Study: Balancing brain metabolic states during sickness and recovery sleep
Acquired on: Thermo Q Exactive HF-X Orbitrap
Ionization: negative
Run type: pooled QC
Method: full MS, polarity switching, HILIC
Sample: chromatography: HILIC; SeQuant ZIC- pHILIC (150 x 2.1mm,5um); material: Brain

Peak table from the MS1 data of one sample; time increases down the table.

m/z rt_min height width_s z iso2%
168.991 10.32 9.3e5 8 - -
189.052 10.32 4.8e5 9 - -
147.030 10.32 3.1e5 10 - -
156.946 10.34 4.0e6 21 - -
289.033 10.34 3.2e6 8 1 -
171.139 10.34 1.5e6 11 - -
207.015 10.34 1.4e6 6 1 -
236.903 10.34 1.0e6 26 - -
115.040 10.34 8.5e5 45 - -
387.010 10.34 4.8e5 8 - -
205.035 10.36 9.6e5 10 1 -
319.043 10.38 2.0e6 8 1 -
535.038 10.38 5.1e5 11 1 -
314.880 10.38 4.3e5 24 - -
174.947 10.40 1.5e6 14 - -
265.148 10.40 3.8e5 48 - -
152.986 10.44 4.0e5 10 - -
115.076 10.46 4.5e6 18 - -
282.020 10.46 1.1e6 9 2 -
289.115 10.47 5.1e5 8 - -
147.030 10.47 3.8e5 11 - -
112.052 10.49 1.4e6 35 - -
241.012 10.49 6.6e5 9 - -
73.029 10.51 2.1e6 18 - -
426.022 10.51 8.6e5 9 1 -
101.061 10.53 4.2e6 19 - -
89.024 10.53 1.2e6 5 - -
93.001 10.53 8.3e5 17 - -
263.475 10.53 4.0e5 9 - -
527.971 10.53 3.1e5 9 - -
115.076 10.55 4.3e6 8 - -
157.123 10.55 4.2e6 10 - -
429.088 10.55 2.5e6 9 1 8
180.522 10.55 1.6e6 8 2 -
425.081 10.55 5.3e5 9 - -
527.958 10.55 4.9e5 9 1 -
538.015 10.57 1.0e6 9 1 -
460.028 10.57 9.3e5 10 - -
725.110 10.57 5.5e5 7 1 -
363.048 10.57 3.4e5 9 - -
143.108 10.59 3.0e6 7 - -
115.040 10.59 8.5e5 11 - -
536.069 10.59 4.6e5 8 1 -
170.997 10.59 3.7e5 32 - -
384.033 10.59 3.7e5 9 - -
482.010 10.59 3.6e5 9 - -
241.060 10.64 1.3e6 10 1 -
314.890 10.64 1.1e6 27 - -
96.960 10.64 6.6e5 28 - -
96.977 10.64 3.2e5 11 - -
194.906 10.66 5.3e5 16 - -
101.061 10.68 3.8e6 6 - -
356.999 10.68 2.7e6 8 1 3
275.089 10.68 2.1e6 7 1 -
519.052 10.68 2.1e6 6 1 -
416.966 10.68 6.3e5 8 - -
337.000 10.68 6.0e5 8 - -
378.981 10.68 4.0e5 7 - -
476.943 10.68 3.3e5 8 - -
742.070 10.68 3.1e5 7 1 -
116.928 10.70 6.1e5 18 - -
313.004 10.70 5.0e5 7 - -
456.968 10.70 3.0e5 7 - -
115.076 10.72 4.5e6 37 - -
143.108 10.72 3.1e6 8 - -
165.040 10.72 2.6e6 7 1 2
209.030 10.72 2.3e6 9 - -
93.001 10.72 9.2e5 9 - -
202.988 10.72 4.9e5 6 - -
147.030 10.72 4.3e5 15 - -
294.915 10.72 4.1e5 12 - -
261.073 10.72 3.2e5 5 - -
157.123 10.74 4.2e6 35 - -
101.061 10.74 4.1e6 39 - -
401.060 10.74 3.9e6 5 1 -
138.020 10.74 3.7e6 46 - -
87.045 10.74 3.4e6 49 - -
434.986 10.74 3.0e6 8 - -
563.113 10.74 2.1e6 6 1 -
234.923 10.74 1.5e6 16 - -
401.051 10.74 7.6e5 5 - -
146.046 10.74 6.5e5 8 - -
96.009 10.74 6.3e5 6 - -
176.961 10.74 4.8e5 8 - -
325.065 10.74 4.0e5 5 - -
259.014 10.74 4.0e5 11 - -
252.934 10.74 4.0e5 16 - -
171.139 10.76 1.7e6 273 - -
489.076 10.76 1.2e6 4 - -
358.906 10.76 7.8e5 3 - -
372.902 10.76 7.7e5 15 - -
374.866 10.76 7.1e5 4 - -
448.898 10.76 6.9e5 8 - -
548.866 10.76 6.3e5 8 - -
402.011 10.76 5.2e5 5 - -
174.975 10.78 2.7e6 4 - -
165.040 10.78 2.2e6 7 - -
272.924 10.78 4.3e5 4 - -
184.986 10.79 4.2e6 9 - -
536.914 10.79 7.7e5 6 - -
350.910 10.83 3.6e6 12 - -
156.961 10.83 1.9e6 9 - -
173.949 10.85 4.0e6 12 - -
87.476 10.85 3.8e6 11 - -
138.935 10.85 3.0e6 16 - -
185.941 10.85 2.6e6 9 - -
966.796 10.85 2.3e6 27 - -
724.819 10.85 7.5e5 12 - -
131.724 10.85 7.5e5 13 - -
332.910 10.85 5.8e5 9 - -
412.834 10.85 5.7e5 11 - -
76.979 10.85 5.3e5 14 - -
87.732 10.87 3.9e6 14 - -
106.965 10.87 3.0e6 13 - -
174.284 10.87 2.6e6 4 - -
175.633 10.87 2.5e6 4 - -
790.832 10.87 2.2e6 41 1 -
196.915 10.87 1.4e6 12 - -
201.412 10.87 9.1e5 18 - -
188.936 10.87 8.7e5 8 - -
131.723 10.87 8.7e5 11 - -
157.520 10.87 6.5e5 14 - -
156.375 10.87 5.8e5 12 - -
304.278 10.87 5.4e5 13 - -
349.014 10.87 5.1e5 9 - -
248.887 10.87 4.9e5 22 - -
878.814 10.89 3.5e6 46 1 -
548.854 10.89 2.9e6 10 - -
174.965 10.89 2.4e6 22 - -
205.939 10.89 1.6e6 12 - -
550.843 10.89 1.4e6 16 - -
134.047 10.89 8.4e5 146 - -
249.885 10.89 7.3e5 19 - -
205.913 10.89 7.0e5 6 - -
238.985 10.89 5.6e5 12 - -
350.931 10.91 3.8e6 11 - -
156.931 10.91 3.3e6 20 - -
174.944 10.91 2.7e6 13 - -
174.947 10.91 2.5e6 10 - -
350.904 10.91 1.6e6 17 - -
350.976 10.91 1.5e6 16 - -
80.963 10.91 9.5e5 11 - -
374.887 10.91 7.9e5 8 - -
220.147 10.91 6.9e5 102 - -
152.035 10.91 6.8e5 21 - -
407.839 10.91 6.7e5 10 - -
286.897 10.91 6.5e5 10 - -
350.896 10.91 6.3e5 12 - -
107.963 10.91 5.7e5 20 - -
94.998 10.91 5.4e5 19 - -
305.069 10.92 7.0e5 9 - -
403.832 10.92 5.5e5 11 - -
350.869 10.94 1.6e6 22 - -
156.957 10.94 6.9e5 17 - -
174.940 10.96 2.1e6 23 - -
86.976 10.96 1.7e6 17 - -
101.024 10.96 7.0e5 27 - -
86.978 10.96 6.7e5 8 - -
374.887 10.96 5.9e5 9 - -
76.980 10.96 3.9e5 13 - -
174.966 11.00 1.9e6 16 - -
174.915 11.00 1.2e6 17 - -
791.333 11.00 4.2e5 9 - -
156.951 11.02 2.1e6 13 - -
171.103 11.02 4.5e5 25 - -
144.111 11.02 4.4e5 11 - -
406.840 11.02 3.3e5 10 - -
103.999 11.02 3.3e5 35 - -
174.982 11.04 6.8e5 8 - -
386.858 11.04 5.3e5 10 - -
122.033 11.04 4.9e5 19 - -
156.911 11.04 4.6e5 11 - -
156.950 11.05 2.1e6 26 - -
74.991 11.05 3.0e5 20 - -
88.988 11.07 1.3e6 8 - -
234.936 11.07 6.7e5 14 - -
132.030 11.07 4.9e5 23 - -
156.030 11.07 3.8e5 14 - -
173.009 11.09 2.4e6 7 - -
129.019 11.09 1.0e6 12 - -
244.908 11.09 3.1e5 7 - -
105.056 11.11 5.9e5 533 - -
967.798 11.11 3.8e5 10 - -
314.935 11.11 3.0e5 9 - -
138.971 11.13 3.7e6 9 - -
403.832 11.13 4.8e5 8 - -
174.978 11.13 4.1e5 6 - -
342.939 11.15 5.8e5 8 - -
174.930 11.15 4.2e5 22 - -
121.029 11.17 4.1e6 40 - -
151.040 11.17 7.3e5 11 - -
68.232 11.17 4.3e5 13 - -
448.888 11.18 2.3e6 12 - -
98.956 11.18 6.7e5 11 - -
273.924 11.18 4.6e5 9 - -
254.914 11.20 5.0e5 7 - -
196.923 11.20 4.1e5 9 - -
95.994 11.20 3.0e5 13 - -
116.080 11.22 3.7e5 19 - -
482.961 11.22 3.6e5 6 - -
68.232 11.22 3.3e5 15 - -
275.017 11.26 9.9e5 9 - -
450.981 11.26 4.9e5 9 - -
151.040 11.28 7.4e5 8 - -
138.020 11.30 3.5e6 6 - -
274.882 11.30 1.9e6 25 - -
442.017 11.30 1.9e6 8 - -
87.045 11.31 2.9e6 4 1 -
84.009 11.31 1.8e6 49 - -
350.903 11.31 3.9e5 8 - -
137.005 11.31 3.5e5 8 - -
115.040 11.33 1.1e6 158 - -
350.909 11.33 8.0e5 28 - -
216.925 11.33 6.6e5 64 - -
98.025 11.33 3.8e5 31 - -
86.981 11.33 3.8e5 13 - -
157.123 11.35 4.3e6 19 - -
176.936 11.35 2.2e6 48 - -
111.009 11.35 2.1e6 4 - -
174.936 11.35 1.9e6 8 - -
352.900 11.35 9.1e5 50 - -
93.034 11.37 4.1e6 10 - -
121.029 11.39 4.2e6 16 - -
73.029 11.39 2.1e6 57 - -
156.950 11.39 9.1e5 48 - -
85.029 11.39 6.5e5 12 - -
528.864 11.39 4.2e5 44 - -
207.103 11.39 3.4e5 120 - -
115.076 11.41 4.5e6 21 - -
138.020 11.41 3.5e6 8 - -
366.984 11.41 1.6e6 11 - -
143.108 11.43 3.3e6 42 - -
147.030 11.43 4.6e5 13 - -
87.009 11.44 6.1e5 15 - -
173.009 11.44 4.1e5 11 - -
101.061 11.46 3.9e6 9 - -
93.034 11.46 3.5e6 6 - -
96.970 11.46 3.0e6 9 - -
143.108 11.50 3.3e6 8 - -
217.893 11.52 4.1e5 10 - -
101.061 11.54 4.2e6 3 - -
305.875 11.54 7.1e5 10 2 -
612.758 11.54 4.0e5 11 - -
326.845 11.54 3.3e5 15 - -
156.952 11.54 3.1e5 7 - -
168.991 11.56 3.2e6 10 - -
129.092 11.56 2.5e6 16 - -
205.035 11.56 2.4e6 6 1 -
514.953 11.56 1.8e6 9 1 -
89.024 11.56 1.2e6 85 - -
690.918 11.56 4.5e5 8 - -
314.900 11.61 3.5e6 9 - -
117.019 11.63 4.5e5 172 - -
121.029 11.65 4.3e6 11 - -
93.035 11.65 4.1e6 7 - -
87.045 11.65 3.4e6 8 - -
96.970 11.65 2.9e6 7 - -
156.942 11.65 8.6e5 21 - -
254.923 11.65 4.8e5 37 - -
101.061 11.67 4.3e6 11 - -
138.020 11.67 3.9e6 18 - -
219.175 11.67 3.0e6 116 - -
135.945 11.67 4.7e5 68 - -
174.975 11.69 2.2e6 8 - -
174.940 11.69 9.3e5 4 - -
156.962 11.69 7.0e5 13 - -
183.996 11.69 3.0e5 6 - -
230.530 11.71 1.3e6 8 2 -
174.937 11.72 2.1e6 3 - -
462.067 11.72 7.5e5 9 - -
368.999 11.72 3.6e5 9 - -
93.035 11.74 4.0e6 13 - -
156.930 11.74 6.8e5 7 - -
173.009 11.74 3.2e5 8 - -
86.977 11.74 3.1e5 8 - -
174.938 11.76 2.3e6 6 - -
174.976 11.76 1.9e6 7 - -
350.909 11.78 6.6e5 37 - -
147.938 11.78 3.6e5 16 - -
96.970 11.82 2.6e6 13 - -
174.975 11.82 2.2e6 7 - -
432.866 11.82 1.3e6 19 - -
156.962 11.82 6.5e5 10 - -
296.882 11.84 7.8e5 19 1 16
278.872 11.84 3.7e5 18 - -
157.123 11.85 4.1e6 25 - -
174.937 11.85 2.0e6 6 - -
608.831 11.85 3.3e5 12 - -
138.020 11.87 3.4e6 10 - -
174.938 11.91 2.2e6 8 - -
354.879 11.91 4.7e5 72 - -
320.978 11.91 3.1e5 9 - -
121.029 11.93 4.0e6 10 - -
101.061 11.93 4.0e6 4 - -
174.976 11.95 1.5e6 7 - -
138.020 11.97 3.5e6 4 - -
234.936 11.97 7.4e5 109 - -
156.931 11.97 4.0e5 9 - -
93.035 11.99 4.0e6 15 - -
174.975 11.99 2.0e6 9 - -
168.991 11.99 1.7e6 9 - -
129.019 11.99 8.4e5 11 - -
156.943 11.99 7.2e5 24 - -
579.027 11.99 3.1e5 10 - -
143.108 12.00 3.0e6 13 - -
338.989 12.00 2.5e6 9 1 -
96.970 12.00 2.4e6 7 - -
332.910 12.00 1.5e6 73 - -
514.953 12.00 7.3e5 9 - -
174.940 12.00 6.7e5 6 - -
85.029 12.00 5.9e5 19 - -
165.041 12.00 3.9e5 122 - -
173.009 12.00 3.7e5 9 - -
350.974 12.00 3.6e5 12 - -
174.952 12.02 2.5e6 22 - -
138.020 12.06 3.5e6 6 - -
176.936 12.06 1.8e6 6 - -
174.937 12.06 1.6e6 6 - -
237.007 12.06 5.1e5 9 - -
174.938 12.12 1.8e6 6 - -
174.976 12.12 9.1e5 7 - -
334.889 12.12 5.8e5 37 - -
156.930 12.12 5.5e5 12 - -
96.970 12.14 2.2e6 4 - -
138.020 12.15 3.5e6 6 - -
128.035 12.19 4.4e6 8 - -
174.953 12.19 2.2e6 13 - -
236.912 12.19 1.2e6 10 - -
350.910 12.19 5.6e5 22 - -
96.970 12.21 2.2e6 16 - -
350.908 12.21 6.1e5 52 - -
274.882 12.27 4.4e6 12 - -
174.975 12.27 1.7e6 17 - -
327.840 12.27 3.7e5 28 - -
101.061 12.28 4.1e6 28 - -
138.020 12.28 3.5e6 13 - -
176.961 12.28 3.4e6 33 - -
350.973 12.28 3.0e5 58 - -
121.029 12.30 3.9e6 12 - -
80.975 12.30 3.5e5 233 - -
275.882 12.32 5.2e5 20 1 -
272.887 12.32 3.5e5 16 - -
129.092 12.34 2.4e6 9 - -
85.029 12.34 3.9e5 89 - -
256.871 12.34 3.1e5 12 - -
87.045 12.36 3.2e6 34 - -
89.024 12.36 1.0e6 11 - -
174.961 12.38 1.9e6 52 - -
156.950 12.38 5.5e5 20 1 -
350.932 12.38 4.8e5 67 - -
358.838 12.38 4.7e5 21 1 22
93.034 12.40 3.8e6 19 - -
336.869 12.40 3.1e6 17 - -
143.108 12.40 3.0e6 8 - -
178.915 12.40 1.2e6 15 - -
174.937 12.42 1.5e6 15 - -
174.952 12.43 2.1e6 8 - -
512.833 12.43 7.9e5 20 - -
174.943 12.43 3.7e5 7 - -
129.092 12.45 2.2e6 15 - -
96.970 12.45 2.0e6 6 - -
143.108 12.47 3.1e6 11 - -
350.866 12.47 3.0e5 36 - -
121.029 12.49 4.0e6 10 - -
890.788 12.49 3.3e5 35 - -
115.076 12.51 4.1e6 7 - -
174.952 12.51 2.0e6 19 - -
138.020 12.53 3.7e6 12 - -
93.035 12.53 3.6e6 8 - -
174.937 12.53 1.4e6 17 - -
156.930 12.53 4.6e5 36 - -
156.942 12.55 6.1e5 24 - -
128.035 12.56 4.4e6 4 - -
350.910 12.60 5.8e5 18 - -
165.019 12.60 4.8e5 36 - -
121.029 12.64 4.2e6 18 - -
350.933 12.66 4.7e5 66 - -
534.871 12.66 4.1e5 131 - -
87.045 12.68 3.2e6 28 - -
219.175 12.68 3.0e6 71 - -
157.123 12.70 3.9e6 8 - -
174.952 12.70 1.8e6 37 - -
320.062 12.70 1.2e6 9 - -
496.026 12.70 1.1e6 10 1 -
152.035 12.70 6.6e5 515 - -
102.056 12.70 4.1e5 10 - -
73.029 12.71 1.8e6 7 - -
95.980 12.71 5.1e5 162 - -
302.052 12.71 4.7e5 8 - -
170.997 12.73 3.0e5 159 - -
93.034 12.75 3.8e6 10 - -
96.970 12.77 2.1e6 18 - -
174.961 12.77 1.6e6 104 - -
73.029 12.79 1.8e6 6 - -
218.898 12.79 4.2e5 11 - -
237.908 12.81 7.3e5 9 - -
802.805 12.81 3.2e5 79 - -
416.835 12.81 2.9e5 10 - -
174.975 12.83 1.4e6 15 - -
174.943 12.83 4.3e5 15 - -
